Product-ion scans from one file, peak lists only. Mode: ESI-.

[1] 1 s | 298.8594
m/z 52.922 10 | 78.959 15 | 121.144 12 | 153.086 16 | 280.809 100 | 292.162 15

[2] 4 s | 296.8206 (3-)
m/z 78.959 9 | 176.936 15 | 196.895 5 | 216.854 7 | 278.810 100 | 279.810 5 | 296.820 20

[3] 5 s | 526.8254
m/z 294.850 17 | 312.825 4 | 312.860 100 | 330.871 46

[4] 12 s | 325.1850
m/z 52.274 1 | 54.164 1 | 54.454 1 | 57.254 1 | 66.480 1 | 69.221 1 | 87.850 1 | 91.148 1 | 143.739 1 | 183.013 1 | 260.681 1 | 325.184 100

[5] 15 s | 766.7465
m/z 96.969 33 | 436.791 100 | 454.800 52 | 472.815 57

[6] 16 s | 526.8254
m/z 57.025 3 | 233.064 3 | 248.758 3 | 254.977 5 | 276.837 4 | 294.850 26 | 296.726 4 | 312.860 100 | 330.871 60 | 341.217 3

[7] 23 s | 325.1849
m/z 62.089 1 | 181.976 1 | 325.185 100

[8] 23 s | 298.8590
m/z 73.106 65 | 112.032 100 | 214.081 94

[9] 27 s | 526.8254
m/z 164.805 3 | 294.849 24 | 312.860 100 | 330.870 54 | 508.222 3

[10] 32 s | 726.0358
m/z 78.959 10 | 96.970 7 | 198.919 10 | 216.928 7 | 240.929 8 | 282.038 9 | 312.950 8 | 401.998 31 | 424.978 13 | 444.007 16 | 495.019 8 | 585.051 10 | 606.080 12 | 628.057 100

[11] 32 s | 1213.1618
m/z 158.925 5 | 176.936 4 | 272.958 13 | 282.038 13 | 323.029 4 | 362.006 11 | 384.984 29 | 402.994 12 | 606.075 100

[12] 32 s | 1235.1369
m/z 158.925 3 | 272.957 12 | 282.039 13 | 300.048 3 | 323.028 4 | 362.004 5 | 384.984 35 | 402.997 14 | 606.075 100 | 606.173 3 | 708.026 3

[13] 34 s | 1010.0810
m/z 89.758 46 | 91.317 100 | 169.982 53 | 370.342 50 | 421.344 47

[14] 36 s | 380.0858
m/z 92.928 45 | 102.957 55 | 104.954 3 | 112.986 19 | 118.051 5 | 170.945 3 | 176.010 13 | 176.910 38 | 186.939 4 | 225.988 5 | 227.984 13 | 244.898 100 | 312.886 4

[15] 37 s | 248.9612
m/z 112.986 100

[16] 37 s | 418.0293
m/z 112.986 14 | 128.035 5 | 160.007 10 | 181.989 22 | 199.017 8 | 214.049 6 | 304.053 34 | 316.053 11 | 350.041 100 | 351.043 3 | 372.023 4

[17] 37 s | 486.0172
m/z 112.986 38 | 181.989 10 | 199.016 5 | 304.053 17 | 316.053 6 | 334.867 6 | 350.041 100 | 372.022 10 | 418.026 14

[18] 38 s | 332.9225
m/z 112.986 100 | 180.973 4

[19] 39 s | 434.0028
m/z 112.986 10 | 160.007 12 | 181.989 30 | 199.016 8 | 300.854 5 | 303.928 5 | 304.052 26 | 316.054 5 | 320.029 8 | 350.041 100 | 366.015 9

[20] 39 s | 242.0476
m/z 78.959 3 | 89.024 6 | 100.968 22 | 131.047 3 | 132.086 4 | 168.028 10 | 168.043 5 | 174.060 100 | 174.109 5 | 242.047 10

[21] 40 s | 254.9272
m/z 78.959 26 | 102.957 13 | 112.986 8 | 186.939 100

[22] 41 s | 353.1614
m/z 92.091 7 | 95.054 6 | 96.970 22 | 119.037 8 | 123.054 6 | 174.059 7 | 198.918 27 | 216.928 7 | 217.087 21 | 235.137 6 | 353.161 100

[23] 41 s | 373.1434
m/z 59.013 26 | 64.999 4 | 78.959 4 | 113.024 7 | 130.997 5 | 135.067 5 | 141.108 4 | 237.070 7 | 255.080 100 | 259.086 5 | 310.231 4 | 373.142 69

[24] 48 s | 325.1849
m/z 56.058 2 | 56.402 2 | 58.760 2 | 108.167 2 | 174.426 3 | 202.277 2 | 207.372 2 | 278.895 3 | 325.185 100

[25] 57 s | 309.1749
m/z 58.437 1 | 65.837 1 | 91.317 3 | 96.960 9 | 145.572 2 | 271.247 2 | 309.174 100

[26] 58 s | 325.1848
m/z 57.148 1 | 80.561 1 | 89.852 1 | 91.316 1 | 91.632 1 | 94.919 1 | 98.580 1 | 247.671 1 | 325.185 100

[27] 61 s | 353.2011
m/z 71.916 1 | 78.959 1 | 96.960 10 | 96.970 7 | 119.922 1 | 198.918 5 | 216.929 2 | 238.194 1 | 316.839 1 | 353.201 100

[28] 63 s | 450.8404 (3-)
m/z 96.970 21 | 175.949 5 | 198.918 47 | 216.928 100 | 316.841 49 | 334.850 56 | 352.861 18 | 353.201 31 | 354.290 4 | 396.796 19 | 414.806 8 | 948.280 5 | 1283.647 5 | 1286.794 5

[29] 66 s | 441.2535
m/z 76.895 1 | 96.960 7 | 346.245 1 | 433.103 1 | 441.253 100

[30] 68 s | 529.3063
m/z 96.960 10 | 205.212 2 | 223.814 2 | 226.023 3 | 529.306 100

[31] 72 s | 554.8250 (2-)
m/z 96.969 14 | 118.837 10 | 198.918 18 | 216.928 44 | 300.867 13 | 318.877 60 | 402.814 60 | 420.825 100 | 426.167 10 | 438.833 59 | 456.846 21 | 549.734 12 | 768.229 11 | 1091.718 15

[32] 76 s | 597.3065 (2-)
m/z 91.317 15 | 152.996 78 | 176.936 8 | 194.947 7 | 196.122 6 | 241.012 12 | 281.250 44 | 315.049 29 | 318.046 6 | 470.600 7 | 597.305 100 | 780.699 6 | 919.162 7 | 1043.985 6

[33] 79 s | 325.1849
m/z 77.988 1 | 91.317 4 | 95.771 1 | 121.293 1 | 121.493 1 | 325.185 100

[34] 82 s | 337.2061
m/z 63.024 1 | 75.101 1 | 78.959 15 | 96.960 8 | 96.970 27 | 198.918 18 | 201.009 1 | 216.929 17 | 244.239 1 | 282.856 2 | 300.866 18 | 318.877 2 | 337.206 100

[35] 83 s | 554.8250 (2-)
m/z 78.959 11 | 198.917 16 | 216.928 47 | 242.089 9 | 300.866 30 | 318.877 46 | 336.884 9 | 340.858 13 | 402.815 81 | 420.826 100 | 438.835 53 | 456.845 17 | 458.608 9 | 693.248 10

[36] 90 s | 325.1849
m/z 53.993 1 | 63.976 1 | 67.057 1 | 76.885 1 | 183.011 2 | 201.990 1 | 325.185 100

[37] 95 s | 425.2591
m/z 53.972 1 | 87.098 1 | 96.960 7 | 98.031 1 | 116.004 2 | 175.785 2 | 278.286 2 | 328.058 2 | 425.258 100

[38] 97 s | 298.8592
m/z 50.951 65 | 56.999 80 | 67.988 100 | 70.916 76 | 279.240 89

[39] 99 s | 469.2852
m/z 71.103 1 | 96.960 6 | 125.039 1 | 249.204 1 | 469.284 100

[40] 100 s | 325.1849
m/z 90.049 1 | 217.136 1 | 254.923 1 | 319.385 1 | 325.185 100

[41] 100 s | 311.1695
m/z 64.968 1 | 93.910 1 | 172.011 1 | 198.229 1 | 232.198 1 | 311.169 100

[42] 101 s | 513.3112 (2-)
m/z 75.713 2 | 91.324 4 | 96.960 2 | 106.890 2 | 179.298 2 | 258.503 2 | 298.859 7 | 316.870 13 | 337.747 2 | 343.336 2 | 414.845 4 | 420.251 2 | 513.311 100 | 720.882 2

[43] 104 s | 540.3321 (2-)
m/z 100.595 3 | 224.069 7 | 255.233 100 | 256.235 4 | 428.390 3 | 480.310 83 | 784.934 4

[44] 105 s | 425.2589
m/z 64.940 8 | 125.045 9 | 160.022 9 | 228.837 11 | 425.258 100

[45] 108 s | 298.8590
m/z 73.009 66 | 154.184 90 | 280.847 100

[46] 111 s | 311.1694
m/z 50.937 1 | 183.013 3 | 311.169 100

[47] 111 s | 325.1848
m/z 119.052 1 | 183.012 4 | 184.209 1 | 198.017 1 | 325.185 100

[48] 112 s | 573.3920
m/z 224.069 7 | 288.293 100 | 289.297 5 | 321.038 4 | 415.764 3 | 513.367 56 | 545.723 4

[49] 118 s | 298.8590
m/z 90.116 100 | 139.862 60 | 176.184 81 | 280.848 68

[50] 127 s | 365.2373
m/z 52.893 2 | 96.960 5 | 162.003 2 | 290.109 3 | 365.237 100

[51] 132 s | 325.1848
m/z 183.012 1 | 325.185 100

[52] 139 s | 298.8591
m/z 69.001 59 | 73.948 75 | 115.058 66 | 257.741 100 | 287.293 75

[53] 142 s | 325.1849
m/z 183.013 2 | 325.185 100

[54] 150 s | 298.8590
m/z 84.003 100 | 87.007 100

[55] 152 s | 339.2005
m/z 55.514 2 | 57.798 2 | 59.419 2 | 68.243 2 | 70.678 2 | 76.138 3 | 91.317 7 | 94.389 3 | 98.600 3 | 121.958 3 | 148.317 3 | 197.656 3 | 306.491 3 | 339.200 100

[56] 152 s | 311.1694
m/z 172.175 1 | 183.012 1 | 311.169 100

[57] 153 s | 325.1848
m/z 91.324 3 | 183.012 2 | 325.185 100

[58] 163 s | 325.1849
m/z 66.972 1 | 91.052 1 | 101.871 1 | 113.950 1 | 183.011 2 | 198.787 1 | 306.821 1 | 325.185 100

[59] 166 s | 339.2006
m/z 74.907 2 | 79.887 3 | 122.098 3 | 171.895 3 | 294.172 3 | 339.200 100

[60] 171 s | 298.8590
m/z 55.892 57 | 127.012 66 | 298.858 100

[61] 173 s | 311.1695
m/z 168.990 1 | 183.013 4 | 311.169 100

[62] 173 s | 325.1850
m/z 56.917 1 | 127.938 1 | 183.013 1 | 238.273 1 | 306.818 2 | 325.185 100

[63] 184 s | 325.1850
m/z 54.979 1 | 127.094 1 | 183.012 1 | 306.819 2 | 325.185 100

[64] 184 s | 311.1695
m/z 65.034 1 | 66.084 1 | 73.023 1 | 99.080 1 | 103.897 1 | 111.981 1 | 155.970 1 | 169.970 1 | 311.169 100

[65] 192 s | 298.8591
m/z 63.070 7 | 78.959 15 | 177.890 7 | 274.333 8 | 280.809 100 | 288.013 10

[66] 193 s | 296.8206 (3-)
m/z 78.959 10 | 176.936 19 | 196.895 3 | 216.854 6 | 278.810 100 | 279.811 5 | 296.820 17

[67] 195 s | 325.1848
m/z 156.956 1 | 183.012 1 | 306.820 1 | 325.185 100

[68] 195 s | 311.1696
m/z 91.324 2 | 168.989 1 | 183.013 1 | 193.686 1 | 311.169 100

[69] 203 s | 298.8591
m/z 58.171 8 | 64.091 8 | 79.412 8 | 89.288 8 | 91.324 18 | 122.390 10 | 123.401 10 | 265.370 9 | 280.810 100

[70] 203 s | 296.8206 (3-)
m/z 78.959 10 | 176.936 20 | 196.895 4 | 216.853 5 | 278.810 100 | 279.809 5 | 296.820 18

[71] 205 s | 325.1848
m/z 116.042 1 | 143.838 1 | 183.012 1 | 233.156 1 | 257.795 1 | 259.119 1 | 307.862 1 | 325.185 100

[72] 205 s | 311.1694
m/z 168.989 1 | 180.171 1 | 183.012 2 | 245.765 1 | 311.169 100

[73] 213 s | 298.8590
m/z 56.932 7 | 78.959 13 | 80.963 7 | 133.010 8 | 182.986 9 | 280.809 100 | 290.687 9 | 298.860 9

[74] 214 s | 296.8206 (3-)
m/z 78.959 11 | 176.936 21 | 178.885 3 | 196.895 3 | 216.853 6 | 278.810 100 | 279.809 5 | 296.820 21

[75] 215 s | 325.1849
m/z 125.766 1 | 183.013 2 | 293.525 1 | 325.184 100

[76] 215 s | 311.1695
m/z 80.885 1 | 147.913 1 | 166.848 1 | 183.013 1 | 220.282 1 | 303.019 1 | 311.169 100

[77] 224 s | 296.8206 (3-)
m/z 78.959 11 | 176.936 23 | 178.884 3 | 196.895 4 | 216.854 6 | 278.810 100 | 279.810 4 | 296.820 19

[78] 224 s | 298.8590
m/z 54.057 13 | 92.109 15 | 280.807 100

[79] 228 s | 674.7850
m/z 51.894 32 | 100.031 37 | 424.798 58 | 442.809 100 | 460.818 80 | 478.826 62

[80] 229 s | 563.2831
m/z 96.960 9 | 465.305 100 | 466.308 8

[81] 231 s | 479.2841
m/z 96.960 100 | 479.285 21

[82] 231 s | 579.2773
m/z 96.960 10 | 96.969 4 | 481.300 100 | 482.302 8

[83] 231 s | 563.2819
m/z 96.960 12 | 465.305 10 | 466.308 100 | 467.306 6

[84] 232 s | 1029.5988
m/z 465.305 100

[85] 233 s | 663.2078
m/z 178.885 24 | 196.895 100

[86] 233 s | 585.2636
m/z 96.960 24 | 159.940 3 | 351.211 3 | 465.304 100 | 585.264 14

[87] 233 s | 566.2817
m/z 96.960 6 | 98.956 7 | 466.310 14 | 467.307 9 | 468.307 100 | 469.309 3

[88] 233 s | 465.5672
m/z 96.960 100

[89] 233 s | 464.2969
m/z 96.960 100

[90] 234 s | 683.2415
m/z 51.008 4 | 96.970 8 | 276.224 5 | 436.170 5 | 461.914 5 | 465.305 100 | 466.312 5 | 490.086 5 | 540.758 5 | 585.264 38

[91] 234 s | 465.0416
m/z 96.960 100

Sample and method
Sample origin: Homo sapiens
Mass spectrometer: Thermo Q Exactive Orbitrap
This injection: extract: butanol-methanol (1:1); material: LNCaP AI cells; strain: LNCaP AI; method: negative polarity, reversed-phase C18; chromatography: Reversed phase; Acquity CSH C18 (100 x 2.1mm, 1.7um)
Dataset: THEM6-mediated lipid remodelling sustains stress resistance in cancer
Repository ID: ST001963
